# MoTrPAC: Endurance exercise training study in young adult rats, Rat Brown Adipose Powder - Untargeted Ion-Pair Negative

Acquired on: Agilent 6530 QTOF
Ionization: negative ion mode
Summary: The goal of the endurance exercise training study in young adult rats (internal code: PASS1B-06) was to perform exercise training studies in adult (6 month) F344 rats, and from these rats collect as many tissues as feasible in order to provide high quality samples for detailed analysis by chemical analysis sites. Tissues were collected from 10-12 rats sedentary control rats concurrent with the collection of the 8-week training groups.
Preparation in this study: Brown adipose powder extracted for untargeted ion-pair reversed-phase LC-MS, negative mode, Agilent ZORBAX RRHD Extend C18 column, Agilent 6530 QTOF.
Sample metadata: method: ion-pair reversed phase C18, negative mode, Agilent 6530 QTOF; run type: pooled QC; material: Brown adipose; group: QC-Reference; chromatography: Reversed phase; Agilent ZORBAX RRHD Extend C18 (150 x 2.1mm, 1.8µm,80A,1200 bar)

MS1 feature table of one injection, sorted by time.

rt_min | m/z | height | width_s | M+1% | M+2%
9.83 | 193.172 | 2.1e3 | 13 | - | -
9.83 | 959.987 | 1.9e3 | 4 | - | -
9.84 | 96.961 | 6.6e3 | 6 | - | -
9.86 | 784.067 | 2.9e3 | 5 | - | -
9.88 | 424.126 | 5.0e3 | 5 | 25 | -
9.88 | 686.100 | 4.1e3 | 6 | 25 | -
9.91 | 523.990 | 2.0e3 | 6 | - | -
9.93 | 875.033 | 4.8e3 | 5 | 37 | -
9.93 | 702.937 | 2.6e3 | 6 | - | -
9.93 | 545.973 | 2.4e3 | 5 | - | -
9.93 | 897.014 | 2.2e3 | 5 | 34 | -
9.94 | 532.982 | 6.6e3 | 6 | 17 | -
9.94 | 853.052 | 6.2e3 | 5 | 28 | -
9.94 | 448.005 | 5.1e3 | 6 | - | -
9.94 | 617.959 | 3.3e3 | 7 | 27 | -
10.03 | 672.179 | 2.7e3 | 6 | - | -
10.06 | 674.083 | 2.0e3 | 10 | 24 | -
10.08 | 662.157 | 6.4e3 | 6 | 45 | 21
10.08 | 684.141 | 1.8e3 | 5 | 47 | -
10.09 | 222.952 | 2.0e3 | 27 | - | -
10.11 | 493.108 | 2.4e3 | 5 | - | -
10.11 | 178.051 | 2.1e3 | 5 | - | -
10.13 | 263.028 | 1.9e3 | 6 | - | -
10.21 | 349.027 | 1.9e3 | 5 | - | -
10.26 | 387.026 | 1.7e3 | 14 | - | -
10.29 | 124.984 | 4.5e3 | 28 | - | -
10.29 | 143.992 | 2.8e3 | 35 | - | -
10.33 | 326.193 | 4.3e3 | 61 | - | -
10.34 | 141.017 | 3.9e3 | 36 | - | -
10.34 | 443.250 | 2.0e3 | 8 | 47 | -
10.38 | 859.547 | 2.0e3 | 15 | - | -
10.43 | 303.083 | 3.6e3 | 4 | - | -
10.43 | 285.072 | 1.8e3 | 5 | - | -
10.52 | 212.002 | 2.3e3 | 5 | - | -
10.52 | 721.867 | 2.3e3 | 5 | - | -
10.52 | 636.890 | 2.1e3 | 4 | - | -
10.52 | 551.911 | 1.9e3 | 5 | - | -
10.52 | 466.935 | 1.7e3 | 6 | - | -
10.54 | 764.005 | 3.1e3 | 7 | - | -
10.54 | 172.991 | 2.7e3 | 4 | - | -
10.54 | 531.040 | 1.8e3 | 4 | - | -
10.56 | 685.044 | 7.7e3 | 5 | 27 | -
10.56 | 770.020 | 5.4e3 | 7 | 29 | -
10.56 | 883.212 | 5.3e3 | 5 | 52 | -
10.56 | 512.115 | 4.9e3 | 6 | 35 | -
10.56 | 594.050 | 4.5e3 | 7 | 27 | -
10.56 | 527.045 | 4.3e3 | 7 | 27 | 47
10.56 | 509.140 | 3.9e3 | 7 | 35 | -
10.56 | 679.026 | 3.9e3 | 6 | 28 | -
10.56 | 795.259 | 3.9e3 | 5 | 51 | 17
10.56 | 1081.378 | 3.7e3 | 4 | 66 | -
10.56 | 854.999 | 3.6e3 | 5 | 34 | -
10.56 | 968.189 | 3.2e3 | 5 | 57 | 24
10.56 | 1053.165 | 3.1e3 | 5 | - | -
10.56 | 509.072 | 3.0e3 | 6 | - | -
10.56 | 530.037 | 3.0e3 | 6 | - | -
10.56 | 443.066 | 2.9e3 | 4 | - | -
10.56 | 877.198 | 2.6e3 | 5 | - | -
10.56 | 1166.357 | 2.4e3 | 4 | 62 | -
10.56 | 503.123 | 2.3e3 | 5 | - | -
10.56 | 848.982 | 2.2e3 | 7 | 37 | -
10.56 | 939.976 | 2.1e3 | 7 | - | -
10.56 | 933.963 | 1.9e3 | 6 | 28 | -
10.56 | 1047.151 | 1.9e3 | 6 | - | -
10.56 | 597.092 | 1.9e3 | 7 | - | -
10.56 | 1138.145 | 1.8e3 | 5 | - | -
10.57 | 962.174 | 1.9e3 | 5 | 64 | -
10.61 | 735.792 | 3.7e3 | 18 | - | -
10.61 | 447.072 | 2.0e3 | 4 | - | -
10.62 | 347.149 | 6.5e3 | 5 | 30 | -
10.62 | 650.815 | 4.6e3 | 14 | - | -
10.62 | 820.770 | 3.0e3 | 20 | - | -
10.62 | 432.127 | 2.5e3 | 4 | - | -
10.62 | 990.724 | 1.8e3 | 23 | - | -
10.64 | 601.008 | 4.9e3 | 6 | 19 | -
10.64 | 395.882 | 4.8e3 | 14 | - | -
10.64 | 565.837 | 4.8e3 | 11 | - | -
10.64 | 868.063 | 2.4e3 | 21 | 28 | -
10.66 | 707.969 | 3.6e3 | 6 | - | -
10.66 | 480.859 | 2.7e3 | 19 | - | -
10.66 | 622.992 | 2.5e3 | 5 | 21 | -
10.66 | 792.945 | 2.5e3 | 5 | 20 | -
10.66 | 962.900 | 2.2e3 | 6 | - | -
10.66 | 685.984 | 1.9e3 | 5 | - | -
10.67 | 905.747 | 2.8e3 | 13 | - | -
10.67 | 310.904 | 2.7e3 | 9 | - | -
10.67 | 877.924 | 2.6e3 | 6 | - | -
10.72 | 806.131 | 4.2e3 | 6 | 45 | -
10.72 | 891.109 | 4.1e3 | 5 | 38 | -
10.74 | 869.128 | 2.7e3 | 6 | 36 | -
10.74 | 976.085 | 2.4e3 | 6 | 50 | -
10.74 | 991.207 | 2.1e3 | 6 | 42 | -
10.74 | 1061.062 | 2.1e3 | 7 | - | -
10.84 | 417.119 | 3.9e3 | 7 | 34 | -
10.84 | 527.970 | 2.8e3 | 14 | - | -
10.84 | 162.982 | 2.0e3 | 4 | - | -
10.86 | 505.989 | 5.2e3 | 12 | 17 | -
10.86 | 480.114 | 3.6e3 | 5 | - | -
10.89 | 744.083 | 4.0e3 | 6 | 30 | -
10.94 | 217.003 | 1.7e3 | 21 | - | -
10.96 | 497.075 | 2.2e3 | 4 | - | -
11.07 | 194.989 | 1.9e3 | 7 | - | -
11.19 | 187.007 | 3.9e3 | 3 | - | -
11.19 | 445.267 | 1.7e3 | 5 | - | -
11.21 | 130.992 | 4.1e3 | 9 | - | -
11.21 | 459.195 | 3.2e3 | 6 | - | -
11.21 | 99.926 | 3.0e3 | 14 | - | -
11.21 | 178.977 | 2.3e3 | 3 | - | -
11.21 | 379.297 | 2.3e3 | 7 | 34 | -
11.22 | 131.945 | 6.4e3 | 20 | - | -
11.22 | 194.989 | 5.8e3 | 9 | - | -
11.22 | 241.011 | 3.0e3 | 6 | - | -
11.22 | 446.196 | 2.2e3 | 5 | - | -
11.24 | 125.983 | 1.7e3 | 13 | - | -
11.26 | 161.914 | 5.2e3 | 26 | - | -
11.26 | 125.985 | 2.6e3 | 8 | - | -
11.26 | 162.982 | 2.0e3 | 10 | - | -
11.27 | 133.924 | 2.3e3 | 20 | - | -
11.29 | 226.995 | 4.9e3 | 8 | - | -
11.29 | 62.988 | 3.8e3 | 13 | - | -
11.29 | 126.988 | 3.0e3 | 12 | - | -
11.29 | 207.011 | 2.8e3 | 6 | - | -
11.29 | 128.950 | 2.6e3 | 17 | - | -
11.29 | 142.992 | 1.9e3 | 6 | - | -
11.29 | 112.986 | 1.8e3 | 10 | - | -
11.31 | 395.149 | 7.0e3 | 15 | - | -
11.31 | 1071.176 | 6.5e3 | 7 | 56 | 24
11.31 | 207.013 | 5.8e3 | 9 | - | -
11.31 | 63.993 | 5.3e3 | 11 | - | -
11.31 | 1093.158 | 4.9e3 | 7 | 46 | 25
11.31 | 209.005 | 2.0e3 | 6 | - | -
11.32 | 1081.719 | 4.1e3 | 34 | - | -
11.32 | 535.085 | 1.8e3 | 7 | - | -
11.34 | 911.764 | 6.3e3 | 25 | - | -
11.34 | 116.929 | 5.7e3 | 14 | - | -
11.34 | 1166.696 | 3.8e3 | 23 | - | -
11.34 | 1115.138 | 2.8e3 | 8 | 46 | 24
11.34 | 1137.121 | 2.7e3 | 7 | 36 | 20
11.34 | 1122.996 | 1.8e3 | 20 | - | -
11.36 | 650.815 | 3.3e3 | 7 | - | -
11.36 | 565.837 | 2.7e3 | 9 | - | -
11.36 | 905.747 | 2.5e3 | 15 | - | -
11.36 | 360.240 | 2.5e3 | 5 | - | -
11.37 | 231.944 | 6.2e3 | 43 | - | -
11.37 | 788.087 | 5.0e3 | 6 | 27 | 16
11.37 | 395.882 | 2.8e3 | 9 | - | -
11.37 | 310.904 | 2.7e3 | 8 | - | -
11.37 | 1038.018 | 2.2e3 | 18 | 24 | -
11.37 | 895.049 | 2.1e3 | 5 | - | -
11.37 | 396.151 | 2.0e3 | 15 | - | -
11.37 | 953.041 | 2.0e3 | 40 | - | -
11.39 | 873.064 | 2.4e3 | 4 | 23 | -
11.46 | 415.213 | 4.9e3 | 5 | - | -
11.46 | 402.299 | 4.8e3 | 11 | 32 | -
11.46 | 777.104 | 1.9e3 | 5 | - | -
11.47 | 402.298 | 4.6e3 | 11 | 33 | -
11.47 | 339.302 | 3.6e3 | 7 | - | -
11.47 | 143.108 | 1.9e3 | 5 | - | -
11.49 | 399.323 | 6.9e3 | 7 | 24 | -
11.49 | 808.119 | 3.8e3 | 6 | 43 | -
11.52 | 967.056 | 3.4e3 | 8 | 31 | -
11.54 | 882.079 | 3.6e3 | 6 | 33 | -
11.54 | 797.101 | 3.1e3 | 5 | 24 | -
11.54 | 712.124 | 2.7e3 | 8 | 24 | -
11.54 | 1052.035 | 2.4e3 | 6 | 26 | -
11.54 | 369.240 | 2.3e3 | 6 | - | -
11.54 | 1137.012 | 2.1e3 | 7 | 30 | -
11.54 | 627.147 | 2.1e3 | 7 | - | -
11.54 | 423.235 | 2.1e3 | 5 | - | -
11.56 | 360.240 | 6.5e3 | 6 | 25 | -
11.56 | 919.024 | 2.8e3 | 7 | 31 | 16
11.66 | 343.260 | 2.2e3 | 7 | 37 | -
11.67 | 477.184 | 7.1e3 | 5 | 15 | -
11.69 | 168.989 | 5.2e3 | 6 | - | -
11.69 | 283.264 | 1.8e3 | 31 | - | -
11.74 | 357.313 | 3.6e3 | 6 | 24 | -
11.79 | 201.023 | 6.9e3 | 5 | - | -
11.79 | 485.335 | 2.9e3 | 8 | 29 | -
11.84 | 259.002 | 2.6e3 | 13 | - | -
11.91 | 244.986 | 5.1e3 | 10 | - | -
11.92 | 1081.719 | 4.8e3 | 23 | - | -
11.96 | 1166.696 | 4.0e3 | 28 | - | -
11.97 | 343.260 | 4.1e3 | 9 | 27 | -
11.97 | 180.990 | 2.5e3 | 12 | - | -
11.99 | 509.190 | 1.8e3 | 10 | - | -
11.99 | 445.026 | 1.7e3 | 9 | - | -
12.01 | 357.312 | 3.4e3 | 7 | 36 | -
12.02 | 911.764 | 5.5e3 | 31 | 15 | 14
12.02 | 996.742 | 5.3e3 | 29 | - | -
12.02 | 943.999 | 3.7e3 | 6 | 110 | -
12.07 | 211.134 | 1.9e3 | 5 | - | -
12.09 | 432.272 | 7.8e3 | 6 | 19 | -
12.09 | 735.792 | 4.9e3 | 51 | - | -
12.09 | 990.725 | 3.4e3 | 5 | - | -
12.09 | 1075.700 | 3.0e3 | 5 | - | -
12.09 | 1160.683 | 2.5e3 | 4 | - | -
12.10 | 387.026 | 2.2e3 | 7 | - | -
12.10 | 468.963 | 2.0e3 | 10 | - | -
12.10 | 545.017 | 2.0e3 | 14 | - | -
12.12 | 222.953 | 5.5e3 | 15 | - | -
12.12 | 463.013 | 4.4e3 | 7 | 20 | -
12.12 | 143.992 | 3.3e3 | 9 | - | -
12.12 | 1062.019 | 2.3e3 | 5 | - | -
12.14 | 381.010 | 6.6e3 | 10 | 13 | -
12.14 | 383.984 | 5.2e3 | 9 | - | -
12.14 | 301.981 | 4.6e3 | 7 | - | -
12.14 | 456.997 | 4.2e3 | 8 | - | -
12.14 | 465.988 | 3.1e3 | 14 | - | -
12.14 | 538.999 | 2.8e3 | 5 | - | -
12.15 | 374.993 | 7.4e3 | 8 | - | -
12.15 | 377.967 | 5.0e3 | 7 | - | -
12.15 | 644.798 | 4.3e3 | 14 | - | -
12.15 | 389.865 | 3.5e3 | 7 | - | -
12.15 | 474.843 | 2.9e3 | 11 | - | -
12.15 | 459.971 | 2.9e3 | 8 | - | -
12.15 | 243.900 | 2.9e3 | 20 | - | -
12.15 | 380.940 | 2.7e3 | 7 | - | -
12.15 | 808.029 | 2.6e3 | 9 | 44 | -
12.15 | 541.975 | 2.4e3 | 7 | - | -
12.15 | 899.730 | 2.3e3 | 17 | - | -
12.15 | 386.959 | 2.1e3 | 10 | - | -
12.15 | 462.946 | 2.0e3 | 7 | - | -
12.15 | 723.052 | 1.8e3 | 9 | - | -
12.17 | 559.820 | 4.2e3 | 10 | - | -
12.17 | 729.775 | 3.7e3 | 13 | - | -
12.17 | 814.753 | 3.2e3 | 16 | - | -
12.17 | 984.707 | 2.6e3 | 21 | - | -
12.17 | 836.150 | 2.5e3 | 7 | 33 | -
12.17 | 644.092 | 2.4e3 | 16 | - | -
12.17 | 808.737 | 2.2e3 | 6 | - | -
12.17 | 723.758 | 2.1e3 | 8 | - | -
12.19 | 310.905 | 6.1e3 | 16 | - | -
12.19 | 480.860 | 5.2e3 | 23 | - | -
12.20 | 1069.685 | 1.9e3 | 21 | - | -
12.22 | 234.977 | 2.4e3 | 18 | - | -
12.24 | 395.882 | 7.2e3 | 22 | - | -
12.24 | 424.051 | 2.0e3 | 6 | - | -
12.25 | 565.838 | 5.3e3 | 36 | - | -
12.27 | 650.815 | 5.0e3 | 39 | - | -
12.27 | 389.242 | 3.8e3 | 10 | - | -
12.30 | 430.330 | 4.8e3 | 5 | 20 | -
12.30 | 386.230 | 2.5e3 | 9 | - | -
12.30 | 427.355 | 2.4e3 | 6 | - | -
12.32 | 276.993 | 2.2e3 | 13 | - | -
12.32 | 495.026 | 1.8e3 | 10 | - | -
12.32 | 341.003 | 1.8e3 | 32 | - | -
12.35 | 210.151 | 6.1e3 | 6 | 19 | -
12.37 | 820.770 | 4.5e3 | 39 | - | -
12.37 | 405.080 | 2.6e3 | 5 | - | -
12.37 | 343.261 | 2.1e3 | 6 | - | -
12.37 | 226.145 | 2.0e3 | 5 | - | -
12.37 | 545.026 | 1.8e3 | 13 | - | -
12.39 | 408.056 | 5.2e3 | 7 | - | -
12.39 | 410.052 | 2.1e3 | 6 | - | -
12.40 | 905.747 | 4.1e3 | 51 | - | -
12.40 | 990.725 | 3.3e3 | 14 | - | -
12.44 | 531.020 | 2.7e3 | 4 | - | -
12.45 | 481.016 | 2.4e3 | 23 | - | -
12.45 | 833.131 | 2.0e3 | 7 | - | -
12.47 | 924.128 | 4.1e3 | 6 | - | -
12.47 | 1094.081 | 2.9e3 | 7 | - | -
12.47 | 918.110 | 2.7e3 | 6 | - | -
12.47 | 1009.105 | 2.7e3 | 7 | 40 | -
12.47 | 748.154 | 2.7e3 | 6 | - | -
12.47 | 1003.088 | 2.4e3 | 6 | - | -
12.47 | 839.150 | 2.4e3 | 6 | - | -
12.47 | 1088.065 | 2.3e3 | 6 | - | -
12.47 | 1179.060 | 2.0e3 | 6 | - | -
12.47 | 405.229 | 1.9e3 | 4 | - | -
12.47 | 511.023 | 1.8e3 | 11 | - | -
12.49 | 549.012 | 1.8e3 | 9 | - | -
12.50 | 541.014 | 2.0e3 | 9 | - | -
12.54 | 1075.702 | 2.9e3 | 32 | - | -
12.55 | 591.029 | 1.8e3 | 10 | - | -
12.57 | 495.030 | 2.5e3 | 30 | - | -
12.57 | 373.012 | 2.4e3 | 21 | - | -
12.57 | 601.036 | 1.9e3 | 12 | - | -
12.59 | 561.036 | 2.1e3 | 10 | - | -
12.59 | 399.009 | 1.8e3 | 23 | - | -
12.60 | 1160.679 | 2.3e3 | 37 | - | -
12.60 | 507.034 | 2.2e3 | 10 | - | -
12.60 | 451.020 | 2.0e3 | 20 | - | -
12.60 | 573.044 | 1.9e3 | 11 | - | -
12.62 | 509.033 | 2.2e3 | 27 | - | -
12.62 | 437.025 | 2.1e3 | 14 | - | -
12.62 | 341.007 | 1.9e3 | 7 | - | -
12.62 | 535.023 | 1.8e3 | 14 | - | -
12.64 | 514.284 | 4.6e3 | 9 | - | -
12.64 | 555.037 | 2.4e3 | 19 | - | -
12.64 | 682.226 | 2.1e3 | 5 | - | -
12.65 | 454.051 | 3.0e3 | 5 | - | -
12.65 | 597.246 | 2.8e3 | 6 | - | -
12.65 | 479.022 | 2.3e3 | 11 | - | -
12.67 | 484.375 | 2.3e3 | 7 | - | -
12.67 | 417.016 | 1.9e3 | 12 | - | -
12.69 | 605.033 | 2.0e3 | 18 | - | -
12.70 | 523.032 | 2.3e3 | 18 | - | -
12.72 | 343.261 | 2.7e3 | 12 | - | -
12.72 | 525.281 | 2.1e3 | 4 | - | -
12.74 | 529.026 | 2.6e3 | 22 | - | -
12.75 | 329.192 | 2.2e3 | 6 | - | -
12.77 | 473.020 | 2.4e3 | 29 | - | -
12.79 | 637.033 | 2.3e3 | 5 | - | -
12.79 | 535.026 | 2.3e3 | 8 | - | -
12.80 | 501.031 | 3.4e3 | 15 | 42 | -
12.80 | 423.011 | 3.3e3 | 50 | - | -
12.80 | 527.032 | 3.0e3 | 33 | 42 | -
12.80 | 587.029 | 2.7e3 | 8 | - | -
12.80 | 479.029 | 2.6e3 | 8 | - | -
12.80 | 557.039 | 2.5e3 | 10 | - | -
12.80 | 689.037 | 2.5e3 | 9 | - | -
12.80 | 477.022 | 2.5e3 | 26 | - | -
12.80 | 611.034 | 2.3e3 | 12 | - | -
12.80 | 406.209 | 2.2e3 | 6 | - | -
12.80 | 703.033 | 1.8e3 | 15 | - | -
12.82 | 513.023 | 4.0e3 | 20 | - | -
12.82 | 505.023 | 3.5e3 | 20 | 31 | -
12.82 | 579.026 | 3.3e3 | 8 | - | -
12.82 | 533.025 | 3.2e3 | 11 | - | -
12.82 | 493.027 | 3.0e3 | 28 | - | -
12.82 | 553.032 | 2.6e3 | 27 | - | -
12.82 | 405.017 | 2.4e3 | 40 | - | -
12.82 | 433.011 | 2.3e3 | 12 | - | -
12.82 | 605.043 | 2.3e3 | 11 | - | -
12.82 | 419.020 | 2.2e3 | 16 | - | -
12.82 | 409.008 | 2.2e3 | 21 | - | -
12.82 | 429.018 | 2.1e3 | 13 | - | -
12.82 | 383.017 | 1.9e3 | 7 | - | -
12.82 | 326.990 | 1.9e3 | 6 | - | -
12.84 | 663.026 | 2.7e3 | 17 | - | -
12.84 | 339.005 | 2.2e3 | 39 | - | -
12.85 | 864.181 | 3.1e3 | 8 | - | -
12.85 | 637.049 | 2.9e3 | 7 | - | -
12.85 | 431.287 | 2.8e3 | 6 | - | -
12.85 | 435.017 | 2.1e3 | 31 | - | -
12.85 | 286.994 | 1.8e3 | 31 | - | -
12.87 | 425.339 | 3.4e3 | 7 | - | -
12.87 | 391.005 | 2.9e3 | 51 | - | -
12.87 | 447.023 | 2.4e3 | 22 | - | -
12.87 | 403.007 | 2.4e3 | 9 | - | -
12.87 | 477.028 | 2.1e3 | 8 | - | -
12.87 | 143.109 | 2.0e3 | 4 | - | -
12.87 | 507.377 | 1.8e3 | 5 | - | -
12.89 | 437.020 | 3.4e3 | 29 | - | -
12.89 | 623.034 | 3.2e3 | 27 | - | -
12.89 | 610.031 | 1.9e3 | 14 | - | -
12.89 | 395.014 | 1.7e3 | 27 | - | -
12.90 | 400.246 | 2.5e3 | 5 | - | -
12.90 | 550.020 | 1.8e3 | 4 | - | -
12.90 | 755.032 | 1.7e3 | 8 | - | -
12.92 | 609.039 | 3.8e3 | 6 | - | -
12.92 | 507.026 | 3.0e3 | 48 | - | -
12.92 | 583.030 | 2.8e3 | 27 | - | -
12.92 | 453.015 | 2.6e3 | 19 | - | -
12.92 | 417.012 | 2.1e3 | 19 | - | -
12.94 | 587.036 | 2.9e3 | 6 | - | -
12.94 | 373.010 | 2.3e3 | 13 | - | -
12.94 | 558.033 | 1.8e3 | 20 | - | -
12.95 | 635.039 | 3.4e3 | 14 | - | -
12.95 | 685.041 | 3.0e3 | 34 | - | -
12.95 | 429.011 | 2.5e3 | 10 | - | -
12.95 | 359.002 | 2.0e3 | 25 | - | -
12.95 | 564.024 | 2.0e3 | 21 | - | -
12.95 | 397.010 | 1.9e3 | 6 | - | -
12.97 | 487.019 | 5.2e3 | 50 | - | -
12.97 | 577.032 | 4.3e3 | 30 | - | -
12.97 | 501.027 | 3.9e3 | 8 | - | -
12.97 | 455.018 | 3.6e3 | 22 | - | -
12.97 | 457.018 | 2.6e3 | 29 | - | -
12.97 | 443.016 | 2.5e3 | 6 | - | -
12.97 | 433.016 | 2.5e3 | 10 | - | -
12.97 | 534.032 | 1.9e3 | 11 | - | -
12.97 | 345.002 | 1.8e3 | 11 | - | -
12.99 | 469.025 | 4.3e3 | 37 | - | -
12.99 | 721.037 | 3.1e3 | 16 | - | -
12.99 | 703.041 | 2.7e3 | 19 | - | -
12.99 | 427.011 | 2.6e3 | 50 | - | -
12.99 | 387.021 | 2.4e3 | 20 | - | -
12.99 | 431.020 | 2.3e3 | 18 | - | -
12.99 | 576.032 | 2.3e3 | 17 | - | -
12.99 | 343.000 | 2.0e3 | 29 | - | -
12.99 | 415.012 | 2.0e3 | 22 | - | -
12.99 | 357.005 | 1.9e3 | 16 | - | -
13.00 | 558.328 | 6.3e3 | 5 | 35 | -
13.00 | 549.023 | 4.3e3 | 39 | - | -
13.00 | 441.005 | 3.9e3 | 29 | - | -
13.00 | 428.277 | 3.8e3 | 6 | - | -
13.00 | 601.034 | 3.7e3 | 21 | - | -
13.00 | 559.033 | 3.7e3 | 27 | - | -
13.00 | 509.020 | 3.4e3 | 10 | 38 | -
13.00 | 395.009 | 2.5e3 | 21 | - | -
13.00 | 383.011 | 2.0e3 | 47 | - | -
13.00 | 280.990 | 2.0e3 | 6 | - | -
13.00 | 801.036 | 1.9e3 | 18 | - | -
13.02 | 515.027 | 4.1e3 | 28 | - | -
13.02 | 591.035 | 3.8e3 | 46 | - | -
13.02 | 511.029 | 3.6e3 | 31 | - | -
13.02 | 565.031 | 3.5e3 | 22 | - | -
13.02 | 475.022 | 3.4e3 | 44 | - | -
13.02 | 461.021 | 2.6e3 | 37 | - | -
